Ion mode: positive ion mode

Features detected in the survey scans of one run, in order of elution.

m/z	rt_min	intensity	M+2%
471.291	16.41	2.6e1	-
556.516	16.41	1.9e1	-
560.472	16.42	3.2e1	-
485.310	16.42	1.9e1	-
631.552	16.43	3.2e1	-
129.991	16.43	3.1e1	-
671.579	16.43	2.6e1	-
693.652	16.43	2.2e1	-
186.147	16.43	1.8e1	-
301.139	16.43	1.7e1	-
541.524	16.43	1.6e1	-
105.959	16.43	8.4e0	-
609.555	16.44	3.9e1	-
688.624	16.44	3.5e1	-
670.574	16.44	3.3e1	-
551.487	16.44	3.2e1	-
215.122	16.44	2.9e1	-
112.092	16.44	2.4e1	-
605.539	16.45	4.9e1	-
593.535	16.45	4.3e1	-
656.550	16.45	3.2e1	-
427.271	16.45	2.4e1	-
102.132	16.45	2.4e1	-
651.467	16.45	9.8e0	-
197.968	16.45	9.1e0	-
607.543	16.46	5.1e1	-
677.592	16.46	3.3e1	-
539.496	16.46	3.0e1	-
549.475	16.46	2.5e1	-
638.595	16.46	4.9e1	-
588.493	16.46	4.1e1	-
548.470	16.46	4.1e1	-
642.556	16.46	2.8e1	-
399.275	16.46	2.5e1	-
507.431	16.46	1.7e1	-
756.660	16.46	1.2e1	-
581.536	16.47	4.6e1	-
579.526	16.47	4.1e1	-
643.539	16.47	2.2e1	-
669.580	16.47	1.7e1	-
519.434	16.47	1.2e1	-
633.555	16.48	4.4e1	-
617.516	16.48	3.6e1	-
574.482	16.48	3.4e1	-
645.548	16.48	2.8e1	-
533.444	16.48	1.5e1	-
691.418	16.48	1.4e1	-
527.488	16.48	1.3e1	-
508.449	16.49	2.4e1	-
157.083	16.49	1.0e1	-
548.480	16.50	4.1e1	-
658.555	16.50	3.6e1	-
677.609	16.50	3.0e1	-
536.482	16.51	3.9e1	-
534.458	16.51	3.8e1	-
569.547	16.51	2.4e1	-
103.960	16.51	2.3e1	-
143.961	16.51	2.2e1	-
760.679	16.51	1.7e1	-
660.570	16.52	5.0e1	-
574.491	16.52	4.3e1	-
649.588	16.52	4.1e1	-
229.135	16.52	3.7e1	-
601.502	16.52	3.4e1	-
730.638	16.52	3.1e1	-
603.516	16.52	3.0e1	-
558.453	16.52	2.0e1	-
469.894	16.52	1.9e1	-
715.627	16.52	1.1e1	-
582.539	16.52	5.5e1	-
690.630	16.52	3.9e1	-
642.538	16.52	3.3e1	-
304.287	16.52	9.1e0	-
636.585	16.53	5.5e1	-
554.513	16.53	4.7e1	-
540.507	16.53	4.5e1	-
609.549	16.53	4.1e1	-
672.582	16.53	3.6e1	-
716.641	16.53	3.3e1	-
520.438	16.53	2.2e1	-
573.468	16.53	2.1e1	-
683.554	16.53	1.8e1	-
576.511	16.54	5.3e1	-
674.602	16.54	4.1e1	-
567.525	16.54	3.4e1	-
586.474	16.54	3.3e1	-
567.303	16.54	1.2e1	-
197.970	16.54	1.2e1	-
617.525	16.55	3.8e1	-
687.596	16.55	1.9e1	-
560.467	16.56	4.2e1	-
399.283	16.56	2.6e1	-
619.541	16.57	4.5e1	-
706.651	16.57	2.7e1	-
217.101	16.57	2.4e1	-
170.098	16.57	1.4e1	-
602.509	16.57	5.2e1	-
158.963	16.57	3.8e1	-
524.471	16.57	3.3e1	-
649.579	16.57	3.3e1	-
136.026	16.57	1.1e1	-
660.582	16.58	5.3e1	-
631.536	16.58	3.8e1	-
696.603	16.58	2.9e1	-
511.451	16.58	1.6e1	-
554.522	16.59	5.2e1	-
643.520	16.59	3.0e1	-
694.582	16.59	2.9e1	-
140.998	16.59	1.2e1	-
144.985	16.60	5.5e1	-
690.620	16.60	4.5e1	-
658.578	16.60	4.2e1	-
633.557	16.60	3.9e1	-
574.469	16.60	3.9e1	-
399.291	16.60	2.5e1	-
496.445	16.60	2.1e1	-
730.649	16.60	2.1e1	-
139.990	16.60	1.5e1	-
413.238	16.61	5.0e1	-
624.581	16.61	4.9e1	-
589.488	16.61	3.1e1	-
430.890	16.61	2.8e1	-
613.478	16.61	2.4e1	-
703.604	16.61	2.4e1	-
694.668	16.61	1.9e1	-
383.266	16.61	1.7e1	-
338.324	16.61	1.7e1	-
686.598	16.62	3.9e1	-
574.482	16.62	3.4e1	-
565.480	16.62	3.3e1	-
588.499	16.62	4.1e1	-
704.636	16.62	3.7e1	-
537.468	16.62	2.2e1	-
548.468	16.63	3.5e1	-
600.492	16.63	2.9e1	-
927.142	16.63	1.6e1	-
538.489	16.64	5.1e1	-
619.528	16.64	4.4e1	-
666.631	16.64	4.1e1	-
569.534	16.64	2.5e1	-
338.330	16.64	2.1e1	-
103.964	16.64	2.0e1	-
507.414	16.64	1.5e1	-
610.562	16.65	5.0e1	-
609.559	16.65	4.7e1	-
624.164	16.65	3.2e1	-
670.583	16.65	2.6e1	-
688.614	16.66	3.1e1	-
535.465	16.66	2.5e1	-
498.466	16.66	2.1e1	-
355.273	16.66	2.1e1	-
506.430	16.66	1.9e1	-
505.415	16.66	1.0e1	-
929.142	16.66	8.1e0	-
617.512	16.67	4.4e1	-
638.166	16.67	3.0e1	-
708.669	16.67	2.7e1	-
584.550	16.67	2.0e1	-
362.911	16.67	1.9e1	-
259.143	16.67	1.3e1	-
638.588	16.68	5.2e1	-
631.541	16.68	4.4e1	-
526.493	16.68	3.9e1	-
553.507	16.68	3.2e1	-
681.617	16.68	2.6e1	-
679.647	16.68	2.5e1	-
523.470	16.68	2.3e1	-
528.504	16.68	2.0e1	-
186.145	16.68	1.6e1	-
674.597	16.68	4.3e1	-
649.587	16.68	4.2e1	-
577.497	16.68	3.4e1	-
522.470	16.68	3.3e1	-
182.189	16.68	2.8e1	-
430.885	16.68	2.7e1	-
471.302	16.68	2.6e1	-
684.580	16.68	2.6e1	-
683.586	16.68	2.2e1	-
612.141	16.69	5.0e1	-
702.620	16.69	3.5e1	-
485.324	16.69	2.4e1	-
519.421	16.69	1.9e1	-
362.902	16.70	2.3e1	-
520.229	16.70	1.9e1	-
525.484	16.70	1.6e1	-
653.484	16.70	1.2e1	-
572.469	16.71	3.7e1	-
510.462	16.71	3.4e1	-
229.135	16.71	3.4e1	-
498.459	16.71	2.0e1	-
662.609	16.72	5.2e1	-
621.554	16.72	4.8e1	-
635.576	16.72	4.3e1	-
546.468	16.72	2.7e1	-
613.490	16.72	2.5e1	-
583.552	16.72	2.1e1	-
616.103	16.72	1.7e1	-
509.432	16.72	1.5e1	-
498.862	16.72	1.1e1	-
604.523	16.73	5.2e1	-
